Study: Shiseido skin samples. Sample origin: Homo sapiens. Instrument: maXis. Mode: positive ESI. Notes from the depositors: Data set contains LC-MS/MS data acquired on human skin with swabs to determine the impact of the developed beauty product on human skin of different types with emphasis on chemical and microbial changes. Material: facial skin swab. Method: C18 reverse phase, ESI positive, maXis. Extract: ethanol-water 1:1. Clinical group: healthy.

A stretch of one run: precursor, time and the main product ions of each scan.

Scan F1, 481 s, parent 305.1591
305.1554 / 999
190.0326 / 121
242.8825 / 104
218.9113 / 85
303.3586 / 83

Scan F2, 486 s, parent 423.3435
423.3448 / 999
207.1694 / 49
378.7938 / 45
361.8477 / 44
276.9427 / 31
242.1654 / 27
360.8502 / 26
405.9729 / 18
421.3434 / 17
243.9107 / 14

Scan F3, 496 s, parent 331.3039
331.3002 / 999
313.2902 / 362
315.2848 / 298
295.9168 / 171
313.3236 / 171
225.0511 / 47
258.8111 / 47

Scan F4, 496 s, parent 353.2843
353.2872 / 999
331.2985 / 577
349.3033 / 411
278.9272 / 379
103.0568 / 371
235.2115 / 303
241.9221 / 260
350.3155 / 231
313.2956 / 227
332.3029 / 224

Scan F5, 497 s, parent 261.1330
261.1318 / 999
221.1390 / 94
189.0740 / 92
192.8813 / 79
210.9192 / 68
218.9027 / 68
256.2646 / 19

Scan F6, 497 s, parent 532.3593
532.3556 / 999
491.8366 / 226
232.1270 / 215
113.1312 / 193
521.3870 / 184
255.0997 / 177
461.2420 / 157
406.2435 / 155
179.1270 / 153
157.0824 / 135

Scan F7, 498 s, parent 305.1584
305.1573 / 999
269.0646 / 101
265.9317 / 60
261.8947 / 59
282.9094 / 45
146.0888 / 12

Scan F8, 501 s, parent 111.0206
97.0098 / 999

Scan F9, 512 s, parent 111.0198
88.0046 / 999

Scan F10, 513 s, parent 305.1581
305.1581 / 999
198.8715 / 104
286.8093 / 99
80.9484 / 83
303.1478 / 81
90.9741 / 68
279.9029 / 63
249.1885 / 43
160.9153 / 21

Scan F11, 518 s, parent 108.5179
99.5121 / 999

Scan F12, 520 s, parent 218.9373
200.9268 / 999
218.9378 / 178
177.0797 / 111
180.0342 / 37

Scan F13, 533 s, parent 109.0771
109.0779 / 999
108.0808 / 520

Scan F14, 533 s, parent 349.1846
349.1810 / 999
232.0669 / 159
190.1383 / 43

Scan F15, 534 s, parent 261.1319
261.1322 / 999
258.1120 / 57
219.0773 / 51
173.0474 / 43
199.1104 / 42
168.0752 / 29

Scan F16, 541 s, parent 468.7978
422.7969 / 999
420.7825 / 588
336.8515 / 530
413.4218 / 345
423.7867 / 243
449.8703 / 230
342.8486 / 217
451.9091 / 199
467.2746 / 97

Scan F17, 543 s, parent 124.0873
124.0867 / 999
123.0928 / 126
123.9662 / 25
124.0385 / 19
123.0624 / 13

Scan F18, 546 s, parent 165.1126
165.1113 / 999
124.0822 / 461

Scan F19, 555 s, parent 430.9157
226.9559 / 999
300.8885 / 893
283.2603 / 373
284.8145 / 332
404.8550 / 319
371.2434 / 307
338.8588 / 303
429.2900 / 303
240.9215 / 295
364.8212 / 221

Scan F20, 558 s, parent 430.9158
226.9499 / 999
232.1239 / 326
371.1649 / 257
158.9608 / 196
184.8896 / 193
384.8364 / 190
319.2388 / 188
300.8881 / 185
391.2184 / 182
429.3127 / 127

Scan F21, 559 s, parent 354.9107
240.9175 / 999
308.9019 / 599
224.9005 / 474
162.9933 / 447
218.9998 / 400
339.2456 / 368
337.8588 / 354
90.9762 / 345
338.8853 / 331
190.9012 / 327

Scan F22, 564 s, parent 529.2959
142.9383 / 999
529.2975 / 247
226.9483 / 141
160.9507 / 127
466.7854 / 122
511.2794 / 116
138.9054 / 103
393.2189 / 85
459.0185 / 78
480.8398 / 73

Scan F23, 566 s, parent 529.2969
142.9394 / 999
511.2807 / 663
512.2776 / 364
160.9484 / 140
529.2975 / 137
166.0869 / 136
486.9655 / 104
311.2549 / 96
527.3311 / 91
249.1461 / 65

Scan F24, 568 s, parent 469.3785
469.3788 / 999
122.9798 / 172
222.9083 / 159
420.7753 / 140
467.3940 / 127
240.9196 / 122
425.8501 / 103
287.1869 / 96
347.1714 / 89
380.8289 / 72

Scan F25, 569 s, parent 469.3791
469.3780 / 999
287.1785 / 212
434.3982 / 158
431.0107 / 137
190.9053 / 123
213.0712 / 118
204.9827 / 107
423.7712 / 77
374.9199 / 30

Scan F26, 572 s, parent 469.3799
469.3790 / 999
104.9708 / 205
316.1924 / 129
304.2009 / 115
287.1778 / 106
167.0793 / 99
303.8220 / 85
422.7884 / 74
440.8012 / 72

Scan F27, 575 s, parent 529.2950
142.9392 / 999
226.9503 / 290
511.2798 / 280
526.4605 / 198
339.8838 / 153
101.0690 / 151
158.9654 / 150
184.1393 / 128
304.8982 / 126
240.9151 / 106

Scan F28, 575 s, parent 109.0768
109.0767 / 999
93.8297 / 42

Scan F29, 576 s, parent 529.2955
226.9464 / 999
142.9383 / 908
511.2817 / 402
512.2748 / 393
526.4575 / 314
529.2954 / 232
158.9630 / 221
264.9260 / 209
487.3701 / 198
190.9031 / 164

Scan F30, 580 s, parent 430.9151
226.9511 / 999
428.3448 / 233
368.8604 / 224
429.3175 / 224
158.9645 / 197
302.2774 / 188
229.0066 / 183
387.2310 / 179
90.9751 / 174
412.2116 / 163

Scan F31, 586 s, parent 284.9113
216.9245 / 999
90.9770 / 536
283.1131 / 490
80.9487 / 315
216.0270 / 307
218.9377 / 272
217.0471 / 256
82.9461 / 202

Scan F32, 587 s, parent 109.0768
109.0766 / 999

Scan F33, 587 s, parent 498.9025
226.9572 / 999
190.8992 / 310
390.8582 / 236
345.8519 / 222
497.3419 / 211
428.9955 / 196
362.9228 / 176
410.7866 / 176
300.8855 / 174
293.9940 / 165

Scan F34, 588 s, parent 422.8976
240.9214 / 999
308.9037 / 847
330.8876 / 371
218.9193 / 212
226.9444 / 197
244.8882 / 185
421.2350 / 171
82.9424 / 164
342.8391 / 164
162.0484 / 152

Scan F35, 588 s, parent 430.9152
226.9507 / 999
227.9492 / 311
300.8842 / 266
429.2940 / 134
322.8669 / 113
257.8938 / 109
294.9402 / 105
316.0034 / 98
361.1964 / 95
297.1402 / 78

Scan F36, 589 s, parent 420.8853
240.9194 / 999
216.9223 / 560
402.7997 / 307
419.1880 / 293
226.9469 / 290
352.8931 / 270
158.9598 / 236
354.8956 / 200
308.9059 / 169
286.9408 / 158

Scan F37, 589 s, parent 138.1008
97.0800 / 999
138.1025 / 829

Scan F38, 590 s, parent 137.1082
137.1087 / 999
136.0862 / 207
137.0706 / 65

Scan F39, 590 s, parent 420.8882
308.9040 / 999
222.9012 / 565
240.9181 / 461
280.9145 / 440
241.9187 / 214
212.9714 / 211
228.9642 / 208
158.9613 / 192
376.8920 / 144
419.0951 / 140

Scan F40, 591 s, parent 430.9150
226.9512 / 999
372.1736 / 200
305.1465 / 162
362.9234 / 146
383.8795 / 132
158.9672 / 129
368.8662 / 119
322.8604 / 112
384.9002 / 111
300.8936 / 98

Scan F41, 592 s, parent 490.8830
416.8861 / 999
280.9046 / 740
222.9077 / 717
300.8873 / 694
376.9006 / 675
308.9080 / 481
312.8659 / 476
356.8773 / 453
398.8725 / 453
281.9145 / 449

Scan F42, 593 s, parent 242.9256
90.9791 / 999
198.9927 / 904
106.9508 / 860
175.0365 / 747
130.9691 / 704
107.9645 / 599
184.8897 / 599
226.0974 / 547
224.9119 / 452
174.9402 / 434

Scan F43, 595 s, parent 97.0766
97.0772 / 999
76.5700 / 78

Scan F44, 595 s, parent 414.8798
300.8855 / 999
368.8698 / 810
322.8693 / 502
278.9027 / 432
346.1351 / 314
240.9184 / 301
413.2911 / 286
398.8261 / 274
342.8264 / 268
368.9333 / 250

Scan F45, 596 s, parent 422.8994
240.9189 / 999
376.9030 / 588
360.8567 / 442
222.9072 / 397
342.8363 / 307
308.9110 / 299
226.9508 / 293
338.8641 / 230
402.8034 / 197
223.9003 / 172

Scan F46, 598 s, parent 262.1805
262.1793 / 999
226.9370 / 476
201.9095 / 413
215.9092 / 282
233.9363 / 252
224.9030 / 245
249.9401 / 228
234.9185 / 211
251.9403 / 195
239.9335 / 169

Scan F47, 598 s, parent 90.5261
88.0232 / 999
79.0189 / 401
88.0997 / 35

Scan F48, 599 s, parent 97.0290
87.0019 / 999

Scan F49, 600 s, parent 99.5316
88.0230 / 999
97.0287 / 691
79.0189 / 178
91.0273 / 130
96.0106 / 38
96.0741 / 33
97.0084 / 30
91.0097 / 25
87.0058 / 23
77.9984 / 23

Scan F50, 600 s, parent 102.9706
84.9596 / 999
102.9707 / 325
97.0280 / 313
88.0235 / 269
79.0168 / 86
100.0324 / 33
83.0110 / 30
89.0249 / 24
81.0150 / 22
